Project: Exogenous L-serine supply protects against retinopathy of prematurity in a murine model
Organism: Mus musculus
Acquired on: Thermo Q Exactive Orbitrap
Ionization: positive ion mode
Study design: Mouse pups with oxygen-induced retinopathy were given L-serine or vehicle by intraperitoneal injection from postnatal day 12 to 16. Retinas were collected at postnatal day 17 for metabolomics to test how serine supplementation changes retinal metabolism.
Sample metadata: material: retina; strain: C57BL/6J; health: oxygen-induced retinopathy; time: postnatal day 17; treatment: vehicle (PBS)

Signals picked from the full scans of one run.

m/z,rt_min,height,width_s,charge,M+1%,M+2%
524.8191,22.10,5.2e4,10,-,-,-
552.8093,22.10,4.8e4,9,-,-,-
496.8293,22.10,4.4e4,14,-,-,-
542.8556,22.10,4.3e4,13,-,-,-
564.8371,22.10,4.2e4,11,-,-,-
608.7756,22.10,4.0e4,10,-,-,-
202.9207,22.10,3.8e4,18,-,-,-
354.8938,22.10,3.4e4,11,-,-,-
526.8816,22.10,3.3e4,9,-,-,-
558.8295,22.10,3.2e4,17,-,-,-
420.8656,22.10,3.1e4,10,-,-,-
624.7492,22.10,3.1e4,14,-,-,-
690.7209,22.10,3.1e4,13,-,-,-
670.8021,22.10,2.9e4,9,-,-,-
602.7935,22.10,2.6e4,11,-,-,-
480.7909,22.10,2.5e4,11,-,-,-
548.8639,22.10,2.2e4,10,-,-,-
314.9014,22.13,1.3e5,11,-,-,-
440.8369,22.13,9.7e4,11,-,-,-
240.8853,22.13,6.9e4,21,-,-,-
396.8730,22.13,6.8e4,13,-,-,-
268.9012,22.13,5.3e4,13,-,-,-
472.7847,22.13,2.7e4,24,-,-,-
226.9096,22.13,2.6e4,14,-,-,-
250.8196,22.13,2.6e4,14,-,-,-
144.9500,22.13,2.4e4,29,-,-,-
570.8456,22.13,2.3e4,9,-,-,-
84.6741,22.13,2.3e4,11,-,-,-
234.9831,22.13,2.3e4,8,-,-,-
664.7936,22.13,2.3e4,17,-,-,-
78.9690,22.13,2.3e4,22,-,-,-
144.8956,22.15,1.8e5,19,-,-,-
388.8024,22.15,1.7e5,27,-,-,-
350.8466,22.15,1.6e5,20,-,-,-
428.7950,22.15,1.2e5,23,-,-,-
494.7666,22.15,8.9e4,21,-,-,-
456.8108,22.15,6.5e4,14,-,-,-
534.7590,22.15,5.4e4,16,-,-,-
412.8468,22.15,4.2e4,19,-,-,-
540.7930,22.15,3.0e4,14,-,-,-
586.8197,22.15,2.7e4,11,-,-,-
674.7468,22.15,2.7e4,10,-,-,-
648.8200,22.15,2.2e4,11,-,-,-
160.9383,22.17,5.0e4,19,-,-,-
450.8026,22.17,3.6e4,22,-,-,-
160.8635,22.21,5.7e4,25,-,-,-
78.9435,22.21,2.6e4,18,-,-,-
144.9499,22.21,2.3e4,7,-,-,-
80.9542,22.23,1.7e5,33,-,-,-
164.8971,22.23,3.4e4,29,-,-,-
162.9048,22.23,3.0e4,31,-,-,-
128.9789,22.25,7.1e4,9,-,-,-
298.8124,22.27,6.5e4,56,-,-,-
160.8645,22.30,3.3e4,12,-,-,-
169.0942,22.41,6.3e4,19,-,-,-
86.9090,22.41,4.1e4,32,-,-,-
247.0421,22.41,2.8e4,15,-,-,-
185.0680,22.41,2.3e4,15,-,-,-
191.0758,22.43,5.2e4,17,-,-,-
207.0497,22.43,4.3e4,18,-,-,-
155.1265,22.45,1.1e5,19,-,-,-
84.9116,22.45,1.1e5,34,-,-,-
90.0949,22.45,6.6e4,19,-,-,-
137.1031,22.45,6.4e4,18,-,-,-
191.1018,22.45,3.3e4,22,-,-,-
129.1020,22.48,2.8e4,32,-,-,-
175.1600,22.59,9.6e4,7,-,-,-
185.1717,22.59,3.0e4,11,-,-,-
105.9535,22.59,2.6e4,12,-,-,-
213.0739,22.61,1.7e5,26,1,6,7
116.0706,22.61,1.2e5,26,1,5,-
130.0972,22.63,2.0e5,22,1,4,-
158.0920,22.63,1.9e5,22,1,5,-
176.1155,22.63,1.6e5,23,-,-,-
197.1002,22.63,6.1e4,20,-,-,-
219.1079,22.63,3.5e4,19,-,-,-
167.1032,22.66,4.8e4,25,-,-,-
185.0814,22.66,3.4e4,20,-,-,-
103.9554,22.68,6.8e4,14,-,-,-
138.1050,22.68,5.2e4,25,-,-,-
184.1233,22.72,1.8e5,23,-,-,-
184.1296,22.72,5.1e4,22,-,-,-
122.0843,22.72,3.0e4,18,-,-,-
223.0822,22.75,5.8e4,27,-,-,-
105.9536,22.75,3.2e4,12,-,-,-
185.1724,22.77,3.7e4,14,-,-,-
145.0134,22.77,2.3e4,12,-,-,-
103.9554,22.82,7.7e4,23,-,-,-
189.1339,22.88,9.5e4,23,1,8,-
144.9501,22.91,2.3e4,45,-,-,-
175.0772,22.98,3.0e4,7,-,-,-
103.9554,23.25,7.9e4,12,-,-,-
127.0977,23.28,5.3e4,58,-,-,-
128.0705,23.28,3.1e4,119,-,-,-
190.1624,23.35,3.2e4,38,-,-,-
98.0967,23.42,2.5e4,36,-,-,-
123.5942,23.44,8.2e4,19,-,-,-
260.1960,23.60,3.8e4,44,-,-,-
298.1864,23.60,2.3e4,50,-,-,-
103.9554,23.79,7.2e4,12,-,-,-
103.9554,24.08,6.9e4,21,-,-,-
218.8948,24.08,3.3e4,212,-,-,-
144.1017,24.22,7.3e4,32,-,-,-
105.9536,24.41,3.4e4,112,-,-,-
112.9799,24.41,2.6e4,17,-,-,-
103.9555,24.64,7.5e4,28,-,-,-
103.9555,24.99,7.2e4,18,-,-,-
175.1436,25.08,1.7e5,50,-,-,-
105.9536,25.17,3.0e4,59,-,-,-
103.9555,25.35,6.8e4,22,-,-,-
103.9554,25.67,6.7e4,7,-,-,-
103.9555,25.74,7.1e4,15,-,-,-
105.9536,25.88,3.1e4,41,-,-,-
103.9555,26.02,6.1e4,13,-,-,-
103.9555,26.46,6.2e4,8,-,-,-
103.9555,26.57,6.4e4,5,-,-,-
132.0766,26.87,9.8e4,6,-,-,-
103.9555,26.87,6.6e4,11,-,-,-
105.9536,27.12,2.8e4,33,-,-,-
103.9555,27.24,6.9e4,17,-,-,-
103.9554,27.97,5.8e4,5,-,-,-
103.9555,28.04,5.8e4,7,-,-,-
87.0921,28.11,8.8e4,28,-,-,-
103.9555,28.39,5.3e4,10,-,-,-
103.9555,28.78,4.8e4,7,-,-,-
103.9555,29.33,5.6e4,52,-,-,-
103.9555,29.81,4.6e4,13,-,-,-
